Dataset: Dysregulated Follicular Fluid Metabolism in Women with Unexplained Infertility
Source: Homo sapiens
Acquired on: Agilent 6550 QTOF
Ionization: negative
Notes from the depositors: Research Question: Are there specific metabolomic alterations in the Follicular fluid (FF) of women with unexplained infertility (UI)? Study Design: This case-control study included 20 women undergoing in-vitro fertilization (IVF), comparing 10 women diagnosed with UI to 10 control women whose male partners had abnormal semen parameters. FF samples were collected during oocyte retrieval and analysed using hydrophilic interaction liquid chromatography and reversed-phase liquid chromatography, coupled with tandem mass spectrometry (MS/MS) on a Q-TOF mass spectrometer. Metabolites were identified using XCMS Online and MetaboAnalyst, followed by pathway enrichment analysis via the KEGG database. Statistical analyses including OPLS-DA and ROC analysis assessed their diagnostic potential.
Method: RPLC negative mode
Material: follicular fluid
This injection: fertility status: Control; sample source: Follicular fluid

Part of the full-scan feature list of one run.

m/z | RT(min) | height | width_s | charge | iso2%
557.0053 | 8.52 | 2.7e3 | 185 | - | -
629.0114 | 8.52 | 2.6e3 | 202 | - | -
647.0135 | 8.52 | 2.6e3 | 143 | - | -
585.0053 | 8.52 | 2.6e3 | 266 | - | -
224.0603 | 8.52 | 2.5e3 | 108 | - | -
655.0158 | 8.52 | 2.4e3 | 77 | - | -
349.2343 | 8.52 | 2.1e3 | 24 | - | -
351.1595 | 8.52 | 2.0e3 | 40 | - | -
328.9931 | 8.52 | 1.7e3 | 31 | - | -
370.9898 | 8.52 | 1.5e3 | 69 | - | -
258.9933 | 8.52 | 1.3e3 | 81 | - | -
496.2963 | 8.52 | 1.2e3 | 24 | - | -
196.9849 | 8.52 | 1.1e3 | 68 | - | -
474.9942 | 8.58 | 3.0e3 | 122 | - | -
313.2348 | 8.58 | 3.0e3 | 41 | - | -
599.0090 | 8.58 | 3.0e3 | 80 | - | -
405.2620 | 8.58 | 2.9e3 | 33 | - | -
641.0171 | 8.58 | 2.6e3 | 65 | - | -
675.0184 | 8.58 | 2.1e3 | 80 | - | -
246.9975 | 8.58 | 2.0e3 | 28 | - | -
316.9831 | 8.58 | 2.0e3 | 28 | - | -
429.0773 | 8.58 | 1.9e3 | 80 | - | -
560.2232 | 8.58 | 1.9e3 | 38 | - | -
310.9946 | 8.58 | 1.6e3 | 32 | - | -
214.9916 | 8.58 | 1.5e3 | 44 | - | -
275.1658 | 8.58 | 1.4e3 | 23 | - | -
224.9948 | 8.58 | 1.4e3 | 110 | - | -
162.9988 | 8.58 | 1.3e3 | 179 | - | -
323.1667 | 8.58 | 1.2e3 | 28 | - | -
597.0088 | 8.65 | 3.0e3 | 175 | - | -
532.9991 | 8.65 | 3.0e3 | 82 | - | -
581.0068 | 8.65 | 2.9e3 | 142 | - | -
460.9973 | 8.65 | 2.6e3 | 134 | - | -
672.2143 | 8.65 | 2.6e3 | 20 | - | -
651.0133 | 8.65 | 2.6e3 | 130 | - | -
510.2390 | 8.65 | 2.4e3 | 28 | - | -
664.1982 | 8.65 | 2.4e3 | 24 | - | -
679.0170 | 8.65 | 2.3e3 | 69 | - | -
670.2147 | 8.65 | 2.2e3 | 28 | - | -
666.1957 | 8.65 | 2.2e3 | 28 | - | -
270.9816 | 8.65 | 1.5e3 | 41 | - | -
333.2154 | 8.65 | 1.5e3 | 17 | - | -
530.9961 | 8.71 | 3.3e3 | 70 | - | -
830.4970 | 8.71 | 2.9e3 | 28 | - | -
631.0136 | 8.71 | 2.8e3 | 75 | - | -
441.2519 | 8.71 | 2.4e3 | 35 | - | -
290.9879 | 8.71 | 2.4e3 | 184 | - | -
455.3269 | 8.71 | 2.3e3 | 28 | - | -
342.2635 | 8.71 | 1.9e3 | 31 | - | -
186.9974 | 8.71 | 1.5e3 | 28 | - | -
677.2413 | 8.71 | 1.5e3 | 33 | - | -
268.9924 | 8.71 | 1.5e3 | 40 | - | -
260.9922 | 8.71 | 1.5e3 | 43 | - | -
233.0018 | 8.71 | 1.1e3 | 36 | - | -
844.5125 | 8.78 | 3.3e3 | 27 | 1 | -
621.0093 | 8.78 | 2.7e3 | 155 | - | -
493.3124 | 8.78 | 1.8e3 | 38 | - | -
276.9911 | 8.78 | 1.6e3 | 32 | - | -
495.2781 | 8.78 | 1.5e3 | 35 | - | -
868.5115 | 8.78 | 1.5e3 | 17 | - | -
250.9936 | 8.78 | 1.5e3 | 81 | - | -
639.0096 | 8.86 | 2.5e3 | 127 | - | -
304.2341 | 8.86 | 1.3e3 | 37 | - | -
653.2416 | 8.86 | 1.2e3 | 24 | - | -
612.3273 | 8.91 | 2.9e3 | 31 | - | -
650.2211 | 8.91 | 2.1e3 | 43 | - | -
485.2817 | 8.91 | 1.8e3 | 27 | - | -
236.9899 | 8.91 | 1.5e3 | 31 | - | -
732.4189 | 8.91 | 1.2e3 | 24 | - | -
327.2479 | 8.98 | 3.2e3 | 28 | - | -
401.2431 | 8.98 | 2.7e3 | 19 | - | -
592.2952 | 8.98 | 2.2e3 | 36 | - | -
475.3073 | 8.98 | 1.9e3 | 27 | - | -
291.1965 | 8.98 | 1.5e3 | 31 | - | -
600.2861 | 8.98 | 1.4e3 | 28 | - | -
433.2941 | 9.03 | 3.1e3 | 55 | - | -
695.0178 | 9.03 | 2.6e3 | 75 | - | -
521.3427 | 9.03 | 2.2e3 | 49 | - | -
359.2309 | 9.03 | 2.0e3 | 16 | - | -
644.1970 | 9.03 | 1.5e3 | 44 | - | -
326.9913 | 9.03 | 1.3e3 | 35 | - | -
816.5470 | 9.03 | 1.3e3 | 16 | - | -
497.2947 | 9.13 | 3.0e3 | 55 | - | -
648.2139 | 9.13 | 2.9e3 | 46 | - | -
571.2866 | 9.13 | 2.6e3 | 39 | - | -
282.9851 | 9.13 | 2.2e3 | 24 | - | -
341.2660 | 9.13 | 2.1e3 | 27 | - | -
475.3024 | 9.13 | 2.1e3 | 59 | - | -
643.2816 | 9.13 | 2.1e3 | 31 | - | -
330.9917 | 9.13 | 2.0e3 | 77 | - | -
646.2153 | 9.17 | 2.5e3 | 50 | - | -
928.5651 | 9.17 | 2.4e3 | 19 | - | -
305.2453 | 9.17 | 2.0e3 | 31 | - | -
437.0010 | 9.17 | 2.0e3 | 35 | - | -
952.5655 | 9.17 | 1.8e3 | 19 | - | -
614.3397 | 9.17 | 1.5e3 | 21 | - | -
846.5286 | 9.25 | 2.5e3 | 24 | - | -
697.0166 | 9.25 | 2.2e3 | 130 | - | -
344.9900 | 9.25 | 1.8e3 | 146 | - | -
559.0046 | 9.31 | 2.9e3 | 168 | - | -
316.9911 | 9.31 | 2.6e3 | 92 | - | -
327.2313 | 9.31 | 2.5e3 | 21 | - | -
683.0158 | 9.31 | 2.2e3 | 126 | - | -
667.0130 | 9.31 | 2.2e3 | 145 | - | -
534.9971 | 9.31 | 2.2e3 | 81 | - | -
737.0202 | 9.31 | 2.0e3 | 75 | - | -
491.0011 | 9.31 | 1.9e3 | 39 | - | -
753.0271 | 9.31 | 1.6e3 | 51 | - | -
427.2594 | 9.38 | 2.9e3 | 26 | - | -
595.0040 | 9.38 | 2.7e3 | 81 | - | -
423.3084 | 9.38 | 2.7e3 | 42 | - | -
413.2657 | 9.38 | 2.6e3 | 15 | - | -
280.9886 | 9.38 | 2.6e3 | 70 | - | -
416.0717 | 9.38 | 2.4e3 | 21 | - | -
418.0675 | 9.38 | 2.4e3 | 19 | - | -
340.9920 | 9.38 | 2.4e3 | 63 | - | -
278.9875 | 9.38 | 2.3e3 | 81 | - | -
703.0171 | 9.38 | 2.2e3 | 108 | - | -
317.0029 | 9.38 | 2.0e3 | 39 | - | -
645.2996 | 9.38 | 2.0e3 | 32 | - | -
769.0263 | 9.38 | 1.8e3 | 39 | - | -
960.6822 | 9.38 | 1.6e3 | 19 | - | -
202.9929 | 9.38 | 1.6e3 | 47 | - | -
412.3087 | 9.43 | 3.3e3 | 29 | - | -
538.2661 | 9.43 | 3.3e3 | 52 | - | -
381.2304 | 9.43 | 2.7e3 | 42 | - | -
240.9888 | 9.43 | 2.5e3 | 158 | - | -
711.0189 | 9.43 | 2.3e3 | 95 | - | -
425.2583 | 9.43 | 2.2e3 | 27 | - | -
351.0009 | 9.43 | 2.2e3 | 51 | - | -
383.1410 | 9.43 | 2.1e3 | 63 | - | -
739.0167 | 9.43 | 2.0e3 | 23 | - | -
294.9897 | 9.43 | 1.7e3 | 35 | - | -
552.3798 | 9.52 | 2.4e3 | 21 | - | -
224.9955 | 9.52 | 1.7e3 | 31 | - | -
789.0209 | 9.52 | 1.6e3 | 19 | - | -
444.0839 | 9.56 | 3.1e3 | 17 | - | -
527.3909 | 9.56 | 2.5e3 | 32 | - | -
848.5432 | 9.56 | 2.4e3 | 17 | - | -
353.2075 | 9.56 | 2.4e3 | 44 | - | -
439.2234 | 9.56 | 2.2e3 | 16 | - | -
397.1560 | 9.56 | 2.2e3 | 28 | - | -
731.0181 | 9.56 | 2.0e3 | 88 | - | -
432.9955 | 9.56 | 2.0e3 | 20 | - | -
276.9915 | 9.56 | 1.9e3 | 29 | - | -
364.9968 | 9.56 | 1.8e3 | 36 | - | -
258.9930 | 9.56 | 1.8e3 | 36 | - | -
154.9913 | 9.56 | 1.7e3 | 165 | - | -
862.5599 | 9.65 | 3.2e3 | 19 | - | -
986.7007 | 9.65 | 2.9e3 | 21 | - | -
668.2296 | 9.65 | 2.9e3 | 21 | - | -
290.9896 | 9.65 | 2.7e3 | 24 | - | -
455.3693 | 9.65 | 2.4e3 | 35 | - | -
316.9824 | 9.65 | 2.4e3 | 39 | - | -
685.0155 | 9.65 | 2.2e3 | 121 | - | -
282.9798 | 9.65 | 2.2e3 | 32 | - | -
300.9923 | 9.65 | 2.1e3 | 67 | - | -
701.0155 | 9.65 | 2.1e3 | 196 | - | -
342.9938 | 9.65 | 2.1e3 | 28 | - | -
214.9932 | 9.65 | 2.1e3 | 40 | - | -
310.9918 | 9.65 | 1.8e3 | 68 | - | -
676.2440 | 9.71 | 3.1e3 | 29 | - | -
988.7147 | 9.71 | 2.9e3 | 19 | - | -
670.2266 | 9.71 | 2.8e3 | 19 | - | -
525.3755 | 9.71 | 2.8e3 | 58 | - | -
513.0072 | 9.71 | 2.4e3 | 29 | - | -
306.9924 | 9.71 | 2.3e3 | 192 | - | -
679.0097 | 9.71 | 2.3e3 | 52 | - | -
811.0148 | 9.71 | 2.3e3 | 57 | - | -
240.9916 | 9.71 | 2.2e3 | 47 | - | -
344.9938 | 9.71 | 2.1e3 | 21 | - | -
232.9841 | 9.71 | 2.0e3 | 96 | - | -
689.0178 | 9.71 | 2.0e3 | 106 | - | -
626.3178 | 9.71 | 2.0e3 | 16 | - | -
238.0769 | 9.71 | 1.9e3 | 63 | - | -
278.9907 | 9.78 | 2.4e3 | 32 | - | -
763.0181 | 9.78 | 2.4e3 | 65 | - | -
765.0179 | 9.78 | 2.4e3 | 73 | - | -
236.9925 | 9.78 | 2.3e3 | 91 | - | -
218.9891 | 9.78 | 2.2e3 | 103 | - | -
424.9962 | 9.78 | 2.2e3 | 71 | - | -
741.0168 | 9.78 | 2.2e3 | 141 | - | -
795.0135 | 9.78 | 2.2e3 | 86 | - | -
783.0195 | 9.78 | 2.2e3 | 68 | - | -
314.9891 | 9.78 | 2.1e3 | 95 | - | -
749.0117 | 9.78 | 2.1e3 | 62 | - | -
246.9972 | 9.78 | 2.1e3 | 104 | - | -
525.3288 | 9.84 | 3.3e3 | 50 | - | -
529.3451 | 9.84 | 3.2e3 | 24 | - | -
427.3256 | 9.84 | 2.8e3 | 15 | - | -
737.0095 | 9.84 | 2.5e3 | 41 | - | -
729.0161 | 9.84 | 2.3e3 | 80 | - | -
773.0125 | 9.84 | 2.2e3 | 38 | - | -
695.0092 | 9.84 | 2.1e3 | 26 | - | -
821.0156 | 9.84 | 2.1e3 | 86 | - | -
350.9955 | 9.84 | 2.1e3 | 56 | - | -
757.0163 | 9.84 | 2.0e3 | 47 | - | -
414.9953 | 9.84 | 2.0e3 | 36 | - | -
644.9954 | 9.91 | 2.7e3 | 20 | - | -
767.0164 | 9.91 | 2.6e3 | 39 | - | -
